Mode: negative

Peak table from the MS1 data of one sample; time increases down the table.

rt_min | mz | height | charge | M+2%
8.51 | 124.890 | 4.1e0 | - | -
8.51 | 951.424 | 2.0e0 | - | -
8.52 | 104.930 | 5.1e0 | - | -
8.52 | 469.775 | 5.1e0 | - | -
8.52 | 183.011 | 1.4e1 | - | -
8.52 | 141.877 | 8.1e0 | - | -
8.52 | 118.993 | 8.1e0 | - | -
8.52 | 137.907 | 5.1e0 | - | -
8.53 | 334.780 | 2.0e0 | - | -
8.54 | 217.853 | 7.4e0 | - | -
8.55 | 225.897 | 6.3e0 | - | -
8.57 | 102.950 | 2.4e1 | - | -
8.57 | 103.919 | 1.6e1 | - | -
8.57 | 175.871 | 3.0e0 | - | -
8.58 | 210.938 | 3.0e0 | - | -
8.59 | 174.829 | 5.1e0 | - | -
8.60 | 146.938 | 1.4e1 | - | -
8.60 | 223.024 | 6.1e0 | - | -
8.60 | 318.965 | 5.1e0 | - | -
8.60 | 179.922 | 2.0e0 | - | -
8.61 | 187.853 | 1.1e1 | - | -
8.61 | 164.842 | 6.1e0 | - | -
8.61 | 151.872 | 3.0e0 | - | -
8.62 | 161.875 | 7.2e0 | - | -
8.63 | 198.873 | 4.1e0 | - | -
8.63 | 152.900 | 4.1e0 | - | -
8.63 | 125.927 | 1.2e1 | - | -
8.63 | 160.844 | 1.1e1 | - | -
8.63 | 114.939 | 9.5e0 | - | -
8.63 | 168.842 | 7.3e0 | - | -
8.63 | 378.786 | 3.0e0 | - | -
8.64 | 162.839 | 1.2e1 | - | -
8.64 | 182.866 | 4.1e0 | - | -
8.64 | 1242.190 | 3.0e0 | - | -
8.65 | 195.813 | 7.1e0 | - | -
8.65 | 141.868 | 6.1e0 | - | -
8.65 | 129.862 | 3.1e0 | - | -
8.65 | 894.482 | 2.0e0 | - | -
8.66 | 183.007 | 1.5e1 | - | -
8.66 | 145.933 | 1.3e1 | - | -
8.66 | 143.870 | 7.2e0 | - | -
8.66 | 157.854 | 5.1e0 | - | -
8.66 | 420.779 | 4.1e0 | - | -
8.66 | 209.837 | 3.0e0 | - | -
8.66 | 245.797 | 3.0e0 | - | -
8.68 | 117.928 | 2.1e1 | - | -
8.68 | 144.918 | 1.1e1 | - | -
8.68 | 118.992 | 1.0e1 | - | -
8.68 | 555.717 | 2.0e0 | - | -
8.68 | 203.842 | 3.0e0 | - | -
8.69 | 114.936 | 1.6e1 | - | -
8.69 | 289.793 | 3.0e0 | - | -
8.70 | 118.935 | 1.6e1 | - | -
8.70 | 136.894 | 8.1e0 | - | -
8.72 | 102.947 | 2.7e1 | - | -
8.72 | 208.835 | 7.1e0 | - | -
8.72 | 425.098 | 3.0e0 | - | -
8.73 | 163.859 | 8.1e0 | - | -
8.73 | 128.928 | 4.1e0 | - | -
8.73 | 124.900 | 3.0e0 | - | -
8.74 | 127.875 | 2.3e1 | - | -
8.74 | 187.970 | 5.1e0 | - | -
8.74 | 1720.744 | 2.0e0 | - | -
8.74 | 275.767 | 2.0e0 | - | -
8.74 | 113.926 | 4.1e0 | - | -
8.74 | 199.801 | 3.6e0 | - | -
8.75 | 145.927 | 1.5e1 | - | -
8.75 | 178.860 | 8.1e0 | - | -
8.75 | 157.859 | 5.1e0 | - | -
8.75 | 270.861 | 5.1e0 | - | -
8.75 | 457.796 | 5.1e0 | - | -
8.76 | 146.940 | 1.9e1 | - | -
8.76 | 207.837 | 9.1e0 | - | -
8.76 | 136.896 | 8.1e0 | - | -
8.76 | 143.861 | 6.1e0 | - | -
8.76 | 155.860 | 4.4e0 | - | -
8.77 | 103.925 | 1.2e1 | - | -
8.77 | 118.928 | 9.1e0 | - | -
8.78 | 137.904 | 4.1e0 | - | -
8.78 | 122.888 | 4.1e0 | - | -
8.79 | 195.814 | 9.1e0 | - | -
8.80 | 135.900 | 1.0e1 | - | -
8.80 | 218.867 | 8.1e0 | - | -
8.80 | 264.816 | 2.0e0 | - | -
8.81 | 137.006 | 3.2e1 | - | -
8.82 | 125.929 | 1.6e1 | - | -
8.82 | 161.862 | 1.3e1 | - | -
8.82 | 118.996 | 6.1e0 | - | -
8.82 | 119.904 | 2.0e0 | - | -
8.83 | 141.872 | 1.0e1 | - | -
8.83 | 197.804 | 9.1e0 | - | -
8.83 | 206.909 | 3.0e0 | - | -
8.83 | 272.785 | 3.0e0 | - | -
8.83 | 198.856 | 2.0e0 | - | -
8.84 | 114.935 | 1.3e1 | - | -
8.84 | 159.870 | 9.1e0 | - | -
8.84 | 287.783 | 3.0e0 | - | -
8.84 | 143.988 | 3.0e0 | - | -
8.85 | 146.939 | 1.3e1 | - | -
8.85 | 405.266 | 1.0e1 | - | -
